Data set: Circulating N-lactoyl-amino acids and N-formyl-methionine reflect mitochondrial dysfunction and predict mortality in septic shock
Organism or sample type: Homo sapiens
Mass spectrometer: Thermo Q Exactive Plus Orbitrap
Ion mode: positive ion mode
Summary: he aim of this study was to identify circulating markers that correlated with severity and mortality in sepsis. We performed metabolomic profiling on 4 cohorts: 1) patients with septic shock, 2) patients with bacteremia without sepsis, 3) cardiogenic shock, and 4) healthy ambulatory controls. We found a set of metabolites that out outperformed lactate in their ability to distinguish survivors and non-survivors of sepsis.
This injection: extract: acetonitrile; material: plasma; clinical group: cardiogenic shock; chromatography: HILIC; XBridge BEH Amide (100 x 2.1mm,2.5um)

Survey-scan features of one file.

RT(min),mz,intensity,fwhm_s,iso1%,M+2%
5.05,156.042,2.0e5,6,-,-
5.05,414.094,2.0e5,7,-,-
5.05,131.081,2.0e5,9,-,-
5.05,167.074,1.6e5,12,-,-
5.05,433.236,1.6e5,7,-,-
5.05,255.095,1.3e5,7,-,-
5.05,419.103,9.4e4,7,-,-
5.05,501.198,9.3e4,16,-,-
5.05,162.112,8.0e4,8,-,-
5.05,551.124,7.4e4,6,-,-
5.05,433.031,6.3e4,7,-,-
5.05,318.181,5.9e4,6,-,-
5.07,389.136,1.0e6,13,8,-
5.07,71.069,7.6e5,8,-,-
5.07,199.069,7.5e5,6,-,-
5.07,212.040,4.0e5,5,-,-
5.07,145.097,3.3e5,19,-,-
5.07,359.124,3.1e5,10,-,-
5.07,408.073,2.6e5,6,-,-
5.07,98.060,2.3e5,11,-,-
5.07,160.108,2.3e5,6,-,-
5.07,477.213,2.1e5,18,-,-
5.07,224.113,2.0e5,21,-,-
5.07,134.092,1.8e5,6,-,-
5.07,377.141,1.6e5,5,-,-
5.07,230.133,1.6e5,14,-,-
5.07,102.055,1.4e5,27,-,-
5.07,227.063,1.2e5,6,-,-
5.07,359.135,1.0e5,8,-,-
5.07,286.101,9.0e4,5,-,-
5.07,119.085,8.8e4,22,-,-
5.07,259.963,8.6e4,5,-,-
5.07,398.125,7.7e4,10,-,-
5.07,289.071,7.3e4,13,-,-
5.09,383.115,6.0e5,12,-,-
5.09,648.335,4.2e5,6,-,-
5.09,395.156,3.8e5,12,-,-
5.09,157.097,3.2e5,12,-,-
5.09,567.277,2.6e5,5,-,-
5.09,169.058,2.6e5,7,-,-
